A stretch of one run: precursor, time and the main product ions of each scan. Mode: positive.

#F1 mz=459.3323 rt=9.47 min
```
121.100/79.5
129.068/53.4
149.022/60.3
149.099/53.4
163.113/60.3
179.066/74.0
179.101/72.6
183.113/56.2
193.042/69.9
197.113/68.5
198.121/71.2
206.083/57.6
208.972/57.6
218.013/75.4
229.169/57.6
239.105/56.2
243.213/63.0
261.215/69.9
315.213/54.8
321.199/69.9
346.278/58.9
360.322/54.8
374.296/54.8
396.045/58.9
429.390/68.5
447.016/65.8
456.319/100.0
457.338/85.0
```

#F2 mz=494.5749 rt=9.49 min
```
73.089/28.7
143.093/26.4
147.114/27.6
151.104/26.4
179.096/27.0
189.133/28.7
202.139/28.7
216.995/32.3
217.109/34.1
222.165/32.3
234.146/29.9
251.110/32.3
270.319/29.3
271.002/27.0
271.313/28.1
296.223/31.7
318.238/35.3
345.216/30.5
398.203/31.7
417.238/29.9
444.903/32.3
451.291/27.6
451.322/27.0
455.116/55.7
461.357/27.0
491.364/69.5
492.231/27.0
492.365/100.0
```

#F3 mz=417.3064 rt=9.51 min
```
94.001/16.7
102.113/16.7
116.055/24.5
137.078/18.9
146.901/20.6
161.129/19.3
182.077/18.0
182.113/24.9
226.954/18.9
279.234/24.0
297.166/28.3
298.124/19.3
334.190/21.5
337.255/20.2
357.098/18.0
357.275/100.0
358.279/32.2
359.290/18.9
359.317/17.6
365.329/17.2
379.334/20.2
388.301/20.2
392.288/17.2
396.426/18.4
397.337/18.9
414.272/19.7
415.259/20.6
415.330/29.2
```

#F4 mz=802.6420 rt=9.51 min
```
122.112/7.9
123.091/6.8
161.113/6.8
191.814/8.1
228.965/7.9
277.156/6.8
296.260/9.1
313.105/6.8
316.225/10.7
336.257/13.0
344.204/6.8
354.890/7.4
383.309/9.6
392.249/8.4
444.228/10.0
444.349/7.3
447.299/6.8
487.393/10.0
489.364/100.0
490.369/26.6
491.376/14.8
494.568/8.4
629.455/7.0
743.903/14.8
783.822/9.5
787.817/7.1
800.466/9.7
800.533/8.6
```

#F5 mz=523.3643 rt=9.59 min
```
114.149/45.7
156.141/52.5
167.042/33.3
182.077/45.1
183.080/72.9
185.124/30.3
190.128/46.3
191.129/48.8
226.945/37.1
251.212/34.6
296.264/51.8
297.037/29.6
325.196/100.0
326.193/50.0
342.269/29.0
342.298/33.3
374.116/32.1
406.277/32.1
440.082/30.9
450.267/83.9
451.267/51.2
452.256/31.5
478.199/32.1
494.663/29.0
499.264/30.3
505.350/31.5
521.337/48.2
521.390/33.9
```

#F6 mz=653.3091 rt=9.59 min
```
170.114/23.3
223.154/23.7
336.253/89.8
337.252/38.4
338.251/31.4
344.270/26.1
379.269/25.3
475.213/29.4
479.249/44.9
480.246/34.3
500.242/27.8
507.279/49.8
508.294/29.8
537.254/26.5
538.260/24.5
551.263/39.2
552.266/25.3
561.244/38.8
564.264/27.8
565.281/52.3
566.289/100.0
567.298/73.5
568.279/31.8
568.409/26.9
593.261/26.5
594.285/38.4
620.425/42.5
650.442/32.7
```

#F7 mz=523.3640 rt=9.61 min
```
48.016/20.9
127.925/20.1
165.134/22.5
182.074/38.5
187.154/20.9
202.950/21.7
221.149/25.4
248.168/20.5
277.150/20.1
309.205/77.8
318.705/20.5
321.864/21.3
325.194/50.8
326.206/36.9
341.254/21.3
350.207/21.7
437.328/54.5
437.514/22.1
450.262/100.0
451.264/44.3
455.164/20.5
466.336/25.8
480.346/25.8
480.914/20.1
505.329/31.1
520.587/25.8
521.358/34.0
521.409/25.0
```

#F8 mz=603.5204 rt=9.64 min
```
159.085/30.8
169.067/32.7
178.088/39.6
182.079/46.5
223.169/35.8
223.811/37.1
263.139/37.1
278.253/36.5
279.258/30.8
287.196/34.6
296.255/38.4
310.192/36.5
318.243/49.7
333.224/31.4
336.248/37.1
337.214/30.8
396.447/31.4
403.261/83.6
427.201/32.1
459.884/30.2
531.425/44.7
539.454/30.8
547.268/86.2
548.277/68.6
564.278/30.8
600.432/45.9
601.398/81.7
601.426/100.0
```

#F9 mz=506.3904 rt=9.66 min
```
135.053/20.5
151.107/20.5
165.097/19.3
175.081/20.1
176.107/20.5
183.081/18.5
223.180/19.7
237.892/27.6
239.155/33.5
263.160/29.5
290.208/100.0
291.208/39.0
292.257/18.9
322.381/20.1
325.864/17.3
326.252/23.2
329.329/21.3
330.747/18.9
370.333/25.2
418.330/48.4
419.328/27.9
433.299/18.9
461.216/18.1
463.356/20.1
472.366/22.4
481.379/18.1
503.387/18.9
504.368/45.3
```

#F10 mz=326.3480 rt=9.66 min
```
130.124/14.6
150.125/13.4
156.139/14.6
158.155/12.0
159.157/13.7
168.188/12.0
172.173/11.7
177.165/12.9
186.180/15.2
212.190/15.5
215.015/14.9
223.177/13.7
245.876/16.7
252.781/13.2
256.265/100.0
257.258/18.4
260.985/12.9
270.278/13.4
279.234/15.5
284.299/14.3
285.275/14.0
286.181/16.4
288.259/12.6
296.244/12.0
307.290/16.1
307.670/12.3
324.293/27.5
324.327/27.5
```

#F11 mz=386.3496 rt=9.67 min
```
61.020/34.3
74.004/36.2
97.063/36.2
105.069/100.0
112.079/46.7
122.104/49.5
143.084/39.1
159.079/44.8
173.130/44.8
214.181/47.6
283.142/49.5
311.269/40.0
333.104/38.1
339.205/49.5
341.220/44.8
348.044/43.8
348.322/89.5
348.351/46.7
352.203/38.1
354.223/46.7
364.728/40.0
370.957/34.3
383.278/36.2
384.175/39.1
384.289/79.0
```

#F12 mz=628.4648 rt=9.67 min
```
90.977/25.8
157.095/24.2
165.129/24.7
173.082/27.8
177.160/27.3
182.080/84.9
196.018/26.8
209.120/25.2
296.253/47.0
297.271/35.4
318.239/100.0
319.159/26.8
319.238/26.3
330.157/25.8
336.248/61.6
430.313/29.3
468.296/24.7
483.193/31.8
485.050/27.8
529.245/24.7
539.167/34.4
567.203/44.4
568.232/43.9
583.409/24.7
598.398/25.8
602.273/25.2
625.657/27.8
626.444/51.5
```

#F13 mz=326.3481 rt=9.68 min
```
88.998/12.9
100.072/17.0
102.092/17.4
116.107/21.8
125.090/17.7
128.104/16.7
135.975/14.3
161.106/16.7
182.158/13.9
227.956/13.6
232.207/13.6
238.254/17.4
248.232/12.9
251.201/14.6
256.219/19.4
256.264/100.0
257.268/13.9
262.195/19.1
263.182/14.6
267.273/13.9
275.152/19.1
284.355/13.3
285.969/18.0
297.220/15.7
306.287/15.3
324.195/17.0
324.284/41.8
324.312/27.9
```

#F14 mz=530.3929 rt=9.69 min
```
97.896/53.8
107.050/37.7
131.088/39.6
131.109/55.7
133.085/51.9
156.133/40.6
165.127/37.7
167.090/45.3
175.110/41.5
177.133/38.7
179.098/39.6
252.054/50.0
290.958/45.3
293.141/84.0
295.114/38.7
296.278/40.6
311.244/89.6
331.289/45.3
332.257/52.8
341.142/45.3
358.306/43.4
415.362/43.4
419.236/48.1
441.237/50.9
459.301/39.6
516.388/66.0
528.340/75.5
528.397/100.0
```

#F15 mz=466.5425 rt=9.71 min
```
87.062/53.8
151.126/54.7
156.141/46.2
166.922/50.0
169.120/42.4
173.093/47.2
176.984/45.3
183.121/50.0
199.027/41.5
212.106/47.2
239.179/52.8
241.264/42.4
242.287/82.1
249.133/42.4
258.089/44.3
284.808/42.4
329.247/100.0
330.255/53.8
331.318/41.5
341.197/47.2
382.257/41.5
384.224/69.8
403.278/42.4
412.155/42.4
446.401/71.7
463.307/78.3
463.399/53.8
464.302/50.9
```

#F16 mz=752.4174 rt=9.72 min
```
130.096/5.7
173.115/6.3
186.122/8.3
258.188/6.0
296.256/8.6
299.203/5.8
322.220/6.3
336.241/20.1
337.253/7.8
435.320/6.9
507.373/5.9
549.382/6.5
554.354/6.0
563.354/5.8
655.278/8.0
679.480/6.9
687.441/5.8
693.345/8.6
695.348/6.3
709.378/100.0
710.382/44.5
711.378/44.9
712.378/18.7
713.388/13.6
749.443/9.3
749.514/8.9
750.466/7.1
750.674/5.8
```

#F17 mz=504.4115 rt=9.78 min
```
154.987/25.3
159.059/35.1
182.090/27.3
187.110/27.3
206.100/29.4
211.070/24.7
258.074/26.3
262.204/26.8
263.166/40.2
290.211/72.7
291.186/31.5
313.266/25.3
318.244/86.1
319.230/56.2
332.218/63.4
336.258/34.5
418.329/58.8
431.300/38.1
455.043/33.0
461.332/49.5
463.287/28.9
464.341/25.3
486.390/100.0
501.358/33.0
502.031/28.9
502.331/51.5
502.387/41.2
502.509/27.3
```

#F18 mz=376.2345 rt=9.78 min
```
81.067/20.0
91.052/21.0
98.018/19.5
105.072/23.1
127.057/30.8
135.097/21.0
142.074/22.6
145.064/25.1
166.070/21.0
173.832/19.5
180.912/23.1
187.146/20.0
189.119/23.1
226.086/20.0
251.827/20.0
253.212/21.0
255.243/21.0
257.052/29.7
263.867/22.0
294.271/22.6
321.824/22.6
352.203/21.0
358.156/22.6
361.285/21.0
369.697/27.7
374.201/23.6
374.250/100.0
374.328/29.7
```

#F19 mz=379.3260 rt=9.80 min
```
63.034/24.2
79.908/37.9
137.126/25.3
157.959/25.3
173.995/30.5
223.213/18.9
271.260/18.4
279.267/25.3
288.870/24.2
309.120/20.5
318.245/20.5
319.304/23.2
326.906/26.3
336.251/23.7
340.730/27.9
341.260/26.3
352.345/23.2
359.339/19.5
376.230/14.7
377.232/32.1
377.300/100.0
```

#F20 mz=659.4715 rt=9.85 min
```
122.062/15.0
182.082/32.4
192.065/15.5
194.083/19.4
263.162/36.7
318.239/42.4
319.239/25.7
329.882/16.2
336.250/37.6
348.216/20.2
348.254/18.7
350.225/25.2
372.202/18.0
390.224/15.0
441.290/36.9
463.345/18.2
514.384/26.9
515.393/20.9
516.386/19.9
526.410/19.9
544.430/17.5
545.406/18.2
643.491/24.9
656.261/17.5
656.493/31.4
657.388/53.4
657.461/25.4
659.463/100.0
```

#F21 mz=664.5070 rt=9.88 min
```
129.940/13.6
182.077/20.0
192.096/17.3
230.159/14.1
263.161/56.5
264.164/20.9
296.251/23.9
318.241/51.9
319.249/32.6
324.296/15.3
336.251/57.2
350.230/76.2
351.281/13.9
355.259/20.0
367.333/17.0
383.208/15.1
401.917/14.1
463.377/15.8
514.401/14.8
546.409/18.7
548.405/16.6
620.381/14.4
660.422/14.6
660.476/16.6
661.503/100.0
662.478/56.7
662.511/43.3
664.498/44.5
```

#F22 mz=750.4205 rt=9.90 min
```
182.076/5.8
184.079/6.8
221.149/5.3
228.808/4.9
251.136/4.0
296.254/6.0
298.274/4.2
413.270/5.8
436.333/8.2
436.362/6.7
440.766/4.2
518.006/3.9
573.740/5.3
586.481/4.3
621.433/4.3
627.870/4.0
693.357/11.2
694.328/4.2
695.365/8.0
699.722/4.6
709.381/100.0
710.383/63.2
711.382/77.7
712.382/22.9
713.379/10.2
730.436/4.3
746.991/3.9
747.462/4.9
```

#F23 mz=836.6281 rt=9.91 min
```
175.133/12.5
226.949/12.5
279.261/10.5
281.177/11.2
310.704/9.9
325.192/16.7
327.184/14.3
329.238/10.8
336.258/12.3
411.652/10.5
450.267/44.9
451.266/17.4
482.000/11.0
492.402/10.1
504.403/12.1
505.351/10.5
521.405/11.7
522.385/12.8
523.352/100.0
524.360/58.3
525.360/20.0
625.438/11.4
822.365/12.7
822.907/11.4
833.560/11.6
833.766/10.8
834.292/11.6
834.626/16.5
```

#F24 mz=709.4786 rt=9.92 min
```
165.123/53.1
172.108/56.2
175.150/67.7
192.131/60.4
197.182/52.1
220.087/53.1
238.193/52.1
241.135/59.4
271.110/51.0
277.203/62.5
296.255/53.1
301.076/51.0
318.233/79.2
322.961/82.3
327.246/59.4
336.245/64.6
383.220/59.4
397.937/59.4
413.262/81.3
493.310/57.3
503.094/53.1
591.260/58.3
644.039/56.2
670.416/83.4
672.913/62.5
705.416/70.9
706.463/100.0
707.573/54.2
```

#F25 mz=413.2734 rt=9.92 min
```
100.050/6.6
135.120/7.3
141.136/7.1
144.081/5.5
153.046/5.5
159.120/5.2
169.958/5.1
171.008/7.1
193.206/7.3
197.193/6.2
212.159/6.0
220.752/5.8
246.943/9.0
253.256/5.6
269.966/6.0
274.265/5.5
277.183/6.2
287.268/5.5
300.800/5.6
301.225/8.1
329.889/5.4
336.251/9.9
339.223/5.2
371.161/5.9
397.350/7.9
410.472/18.5
411.344/100.0
411.476/5.6
```

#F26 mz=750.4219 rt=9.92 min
```
95.086/3.9
117.091/3.9
137.113/4.7
177.107/3.9
255.174/4.0
257.177/4.5
273.175/4.1
277.193/4.0
296.260/7.3
335.184/3.8
336.252/8.6
355.183/4.8
413.267/5.0
436.336/5.2
634.424/3.8
654.322/3.9
693.346/6.6
694.386/5.1
695.349/3.8
696.364/5.3
709.379/100.0
710.381/55.6
711.380/57.9
712.380/19.0
713.395/7.7
714.382/4.6
746.504/5.0
747.451/10.4
```

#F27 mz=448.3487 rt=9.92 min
```
136.076/28.6
137.096/23.0
138.088/23.0
161.096/26.5
162.915/25.0
169.185/22.4
171.993/24.0
179.117/25.0
182.080/100.0
188.040/24.0
222.105/39.3
222.147/36.2
235.140/25.5
239.112/23.0
243.943/24.5
249.187/35.2
253.995/24.5
331.297/28.1
336.256/27.5
341.242/29.1
345.205/28.6
348.322/22.4
360.238/23.0
362.258/24.5
363.280/24.5
405.284/23.0
408.210/30.1
446.357/28.1
```

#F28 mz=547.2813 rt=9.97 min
```
184.895/30.9
192.040/27.5
203.821/29.2
206.163/31.5
249.130/28.1
277.146/28.6
311.687/29.2
318.240/82.6
420.215/43.8
460.255/38.2
461.215/94.4
473.195/41.6
474.206/37.1
475.212/57.9
476.229/64.6
478.232/38.8
487.243/46.1
488.236/41.0
488.253/33.7
489.223/41.6
489.258/34.3
489.353/28.1
516.253/51.7
517.275/46.1
519.281/59.6
521.288/28.1
544.395/100.0
545.369/41.6
```

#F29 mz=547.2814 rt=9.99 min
```
158.067/53.6
201.178/49.1
233.157/49.1
235.112/48.2
253.097/89.0
318.239/68.2
319.243/49.1
336.245/71.8
345.175/51.8
448.339/54.5
463.229/61.8
473.189/90.9
474.194/53.6
475.210/65.4
476.249/100.0
482.720/56.4
487.245/98.2
488.210/77.2
488.252/56.4
489.261/51.8
504.255/92.7
505.235/66.3
516.233/54.5
520.268/49.1
532.236/52.7
544.419/60.9
545.351/99.1
545.412/77.2
```

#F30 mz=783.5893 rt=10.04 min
```
171.006/1.2
189.014/1.8
233.172/1.1
281.167/2.4
301.141/5.3
393.296/100.0
394.299/27.8
395.299/7.3
413.264/52.6
414.267/14.9
415.271/2.7
```

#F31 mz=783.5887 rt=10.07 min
```
132.017/3.8
160.070/4.7
164.116/3.8
172.104/4.0
175.124/4.4
204.064/4.0
226.950/4.3
265.158/4.5
281.199/3.9
293.233/3.8
301.145/7.3
355.917/3.8
389.277/5.6
390.182/5.5
393.294/100.0
394.299/46.9
395.304/9.1
413.265/86.4
414.269/19.9
415.270/6.7
428.965/4.1
451.375/6.5
573.376/4.1
647.517/3.9
737.482/4.1
780.485/4.1
780.570/4.8
781.566/4.1
```

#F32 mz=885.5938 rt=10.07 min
```
125.155/1.5
173.095/1.5
174.089/1.6
215.142/1.5
231.164/1.5
301.144/3.6
310.199/1.5
336.252/1.8
350.207/1.5
401.298/1.6
413.264/29.7
414.266/8.9
421.745/1.7
470.342/2.0
491.374/2.6
492.396/1.7
494.280/1.5
494.563/21.0
494.863/1.5
495.298/100.0
495.566/8.1
496.301/26.0
496.458/1.5
496.572/1.5
497.300/4.8
532.394/3.9
549.332/2.1
609.894/1.7
```

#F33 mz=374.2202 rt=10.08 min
```
105.070/82.2
107.083/70.9
112.045/59.6
116.053/83.8
119.085/100.0
132.088/85.5
144.085/82.2
171.114/74.2
177.077/69.4
202.824/59.6
206.089/66.1
217.144/59.6
229.175/59.6
243.067/56.5
248.085/69.4
267.042/56.5
290.944/87.1
300.969/79.0
313.157/62.9
322.749/72.6
324.234/80.7
332.250/56.5
338.746/58.1
340.257/66.1
341.756/69.4
366.280/61.3
372.146/82.2
372.223/70.9
```

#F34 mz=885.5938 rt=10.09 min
```
101.946/14.4
131.084/11.9
189.007/11.4
197.078/12.6
212.118/11.9
258.806/12.1
336.250/21.1
348.299/12.1
349.225/14.9
358.238/11.7
413.266/31.6
414.266/18.8
419.118/13.0
472.309/12.4
494.566/100.0
495.301/99.3
495.570/22.7
496.301/53.6
496.575/12.1
497.314/17.6
505.010/12.8
530.372/12.4
568.395/12.1
573.628/12.8
607.411/11.9
871.020/11.7
882.504/13.7
883.566/15.1
```

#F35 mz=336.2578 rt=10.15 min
```
107.081/28.8
111.085/30.7
114.096/28.8
137.069/35.3
149.127/29.4
156.159/37.9
163.147/37.2
167.137/30.1
179.179/36.6
180.177/39.9
210.138/34.0
210.776/30.1
223.202/29.4
251.240/29.4
263.145/31.4
264.742/42.5
269.283/33.3
269.331/32.7
299.756/45.7
303.301/74.5
304.309/34.6
314.689/36.6
318.235/30.1
321.314/100.0
322.317/52.3
326.764/30.1
334.243/57.5
334.310/49.7
```

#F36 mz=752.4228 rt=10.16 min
```
146.117/5.9
179.113/3.5
280.691/3.5
296.260/4.4
318.238/3.5
336.249/7.2
358.244/4.9
360.224/3.5
413.268/11.0
436.371/3.5
467.806/3.5
653.311/5.3
693.356/3.9
694.367/6.7
695.356/4.5
709.381/100.0
710.386/51.0
711.381/48.7
712.383/21.3
713.384/8.6
714.391/3.6
736.001/5.9
736.250/6.0
749.434/3.7
750.341/3.7
750.464/5.5
750.501/3.9
750.772/3.6
```

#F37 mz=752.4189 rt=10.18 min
```
117.091/6.4
146.117/5.6
173.119/4.3
186.132/5.6
226.948/4.2
281.848/4.6
297.255/5.3
299.190/3.7
302.214/3.9
336.255/7.4
413.265/9.2
443.331/4.4
458.724/4.4
460.798/5.1
653.296/4.4
653.329/5.6
654.327/4.3
693.343/10.9
695.336/6.9
696.348/4.1
709.378/100.0
710.386/60.0
711.379/69.3
712.382/20.8
713.374/10.2
714.396/5.1
749.479/4.0
752.427/4.4
```

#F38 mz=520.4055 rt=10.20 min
```
152.059/14.5
169.068/15.1
176.069/14.1
228.103/15.1
246.148/14.5
295.729/15.4
297.900/17.2
304.224/100.0
305.226/42.1
306.117/14.5
318.248/15.1
319.233/15.4
322.237/28.3
323.242/14.8
329.267/14.5
330.240/15.1
332.213/20.9
336.250/17.2
369.761/15.4
407.292/15.4
432.342/51.4
433.345/40.0
442.282/15.4
458.317/14.1
485.267/18.5
517.397/21.2
518.363/33.2
518.413/45.5
```

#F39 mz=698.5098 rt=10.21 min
```
158.966/13.2
182.078/27.5
183.081/16.0
219.131/14.7
221.151/16.2
248.166/10.6
271.178/11.3
311.194/30.7
311.247/13.0
312.198/11.7
318.246/18.2
327.231/13.8
335.247/11.7
336.249/24.0
346.240/14.7
358.236/12.1
360.320/100.0
361.327/39.2
371.216/31.6
385.224/16.2
387.239/14.7
440.304/13.2
472.360/11.9
485.320/10.8
551.415/10.8
631.472/11.0
695.421/22.7
696.446/20.1
```

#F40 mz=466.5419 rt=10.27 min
```
107.085/58.5
109.092/70.8
116.984/57.3
141.079/56.1
152.077/67.1
154.954/65.9
167.030/51.2
172.118/76.8
182.078/73.2
191.141/47.6
221.149/50.0
222.114/47.6
254.274/65.9
270.314/68.3
296.172/48.8
315.161/64.7
369.245/50.0
377.455/48.8
396.323/50.0
421.072/53.7
424.327/96.4
427.283/69.5
448.389/48.8
463.235/62.2
463.348/100.0
464.247/53.7
464.310/50.0
464.356/68.3
```

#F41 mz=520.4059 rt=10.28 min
```
77.956/18.5
95.084/20.4
106.957/22.2
135.848/19.3
149.134/21.5
155.153/18.9
173.017/20.0
184.879/17.0
204.865/20.4
211.217/18.9
211.990/17.0
263.108/18.5
304.224/100.0
304.268/21.1
305.228/21.1
318.238/34.8
331.144/18.5
360.230/18.9
364.230/18.9
385.322/20.0
432.347/52.6
433.348/39.3
455.141/17.0
517.353/29.6
517.395/60.4
517.539/22.2
518.322/18.9
518.404/39.6
```

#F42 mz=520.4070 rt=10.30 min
```
107.046/16.8
130.156/14.7
137.063/18.3
145.098/15.9
159.031/13.5
182.078/15.0
205.041/14.1
207.144/13.5
215.178/14.4
217.062/14.1
233.051/15.6
274.818/13.8
304.226/100.0
305.231/27.2
309.295/13.8
318.236/17.1
333.299/13.8
336.150/16.8
365.062/14.7
380.291/15.6
382.818/15.9
432.341/40.4
493.470/15.3
502.398/13.8
502.923/14.1
504.437/15.0
517.387/58.1
518.396/35.8
```

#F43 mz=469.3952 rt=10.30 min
```
109.100/11.6
144.092/10.5
162.116/12.1
180.136/12.9
181.120/16.4
182.158/13.5
218.745/12.4
228.735/12.7
244.282/10.5
254.194/12.1
271.303/15.1
279.167/11.1
299.145/10.8
318.238/11.1
335.297/10.5
381.355/15.1
393.277/10.8
397.750/11.6
405.383/12.1
408.181/12.9
427.279/12.4
428.166/12.4
429.306/26.4
453.774/10.8
466.260/12.1
466.535/100.0
467.292/13.8
467.534/63.4
```

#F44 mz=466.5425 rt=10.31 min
```
71.879/78.3
105.066/76.7
143.046/68.3
151.099/66.6
158.964/76.7
183.089/81.7
210.105/61.6
217.890/66.6
238.174/75.0
245.150/65.0
318.245/75.0
329.311/96.7
337.260/68.3
338.255/68.3
395.396/58.3
401.223/63.3
426.977/63.3
427.282/100.0
428.500/66.6
428.669/58.3
442.157/63.3
448.351/70.0
449.886/58.3
451.344/73.3
455.336/90.0
463.363/65.0
464.212/61.6
464.512/61.6
```

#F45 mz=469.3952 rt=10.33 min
```
167.824/20.2
189.119/18.1
191.222/16.9
220.143/15.2
235.030/18.6
239.109/18.1
243.241/17.3
278.108/18.6
302.051/17.7
318.232/18.1
322.278/18.1
336.241/18.6
354.808/18.6
399.169/15.2
401.283/16.5
411.324/19.0
423.879/17.3
424.317/15.6
427.296/16.9
442.166/16.9
449.360/16.0
465.822/16.0
466.295/32.5
466.534/51.0
467.312/21.5
467.363/34.2
467.433/21.5
467.541/100.0
```

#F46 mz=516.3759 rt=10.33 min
```
174.907/7.8
182.084/9.1
191.144/26.0
192.151/9.0
193.122/8.8
211.084/7.6
214.997/7.3
221.113/9.8
226.950/16.7
260.167/8.3
265.840/7.8
304.225/13.3
317.203/8.1
318.239/32.7
319.246/10.6
322.295/8.6
381.275/8.6
412.508/7.3
429.206/8.8
432.344/8.8
433.488/7.6
451.341/10.1
501.434/8.5
502.549/7.6
503.183/7.3
513.413/24.5
514.386/68.3
516.370/100.0
```

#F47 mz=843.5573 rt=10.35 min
```
226.954/17.2
261.137/12.9
273.182/12.2
297.262/12.2
317.722/10.2
349.900/10.6
361.252/10.4
381.928/10.8
452.213/11.3
491.206/12.2
503.244/96.4
504.245/31.1
521.266/18.8
522.244/12.9
532.396/12.6
544.946/10.4
565.246/100.0
566.247/57.5
567.245/13.5
568.342/14.4
645.569/10.6
823.550/20.3
823.856/14.2
824.324/12.9
840.551/10.8
841.572/12.4
841.711/12.4
843.546/64.6
```

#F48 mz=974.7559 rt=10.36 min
```
143.106/8.6
226.948/17.6
248.096/8.9
263.166/15.0
318.244/14.6
336.253/44.4
350.236/38.0
366.228/20.3
402.234/8.8
430.898/10.3
500.376/8.4
511.302/8.9
534.423/8.4
566.119/8.4
588.400/10.7
589.251/8.8
635.483/10.2
659.405/10.5
659.538/13.1
661.476/100.0
662.477/35.6
663.489/39.9
664.498/20.0
838.841/10.3
849.310/9.5
971.590/20.5
971.661/9.5
973.019/11.2
```

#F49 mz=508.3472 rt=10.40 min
```
137.059/37.3
151.080/52.5
163.118/35.6
184.897/33.9
190.051/42.4
202.088/39.8
206.083/33.9
221.160/33.9
222.821/40.7
223.153/40.7
249.184/37.3
275.119/40.7
296.259/42.4
297.293/39.0
311.241/43.2
319.240/34.8
337.257/38.1
364.173/35.6
391.327/33.1
412.899/39.0
442.312/33.9
447.387/34.8
489.407/55.9
505.560/39.8
506.343/54.3
506.377/51.7
506.411/96.6
508.345/100.0
```

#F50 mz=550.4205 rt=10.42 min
```
111.042/15.0
135.118/14.0
156.146/13.0
173.133/12.5
175.158/12.5
195.111/12.7
215.134/13.7
230.042/23.4
233.153/19.7
235.174/15.7
239.153/15.2
239.177/13.2
278.228/15.0
296.259/20.0
334.234/100.0
335.236/18.7
336.256/26.4
456.727/13.7
480.236/15.2
508.329/18.0
509.321/43.9
510.315/29.2
545.865/15.5
547.366/17.2
547.456/17.5
548.029/12.7
548.389/65.9
548.424/32.7
```

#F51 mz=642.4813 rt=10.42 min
```
196.092/23.3
247.159/18.9
249.185/14.7
263.162/26.8
274.146/14.1
278.245/22.0
287.166/16.2
296.259/100.0
298.261/15.4
310.271/21.4
318.240/20.4
320.259/23.3
328.194/17.2
332.249/21.4
334.232/14.9
336.246/21.4
348.251/19.4
444.309/32.0
445.315/21.4
528.434/22.0
546.448/25.7
570.406/14.6
572.423/31.4
621.476/20.0
622.480/15.9
627.515/15.7
640.442/16.6
640.462/24.3
```

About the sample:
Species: Cyanobacteria
Instrument: maXis
Method: maXis instrument
Project: Cyanobacterial collection Plate31
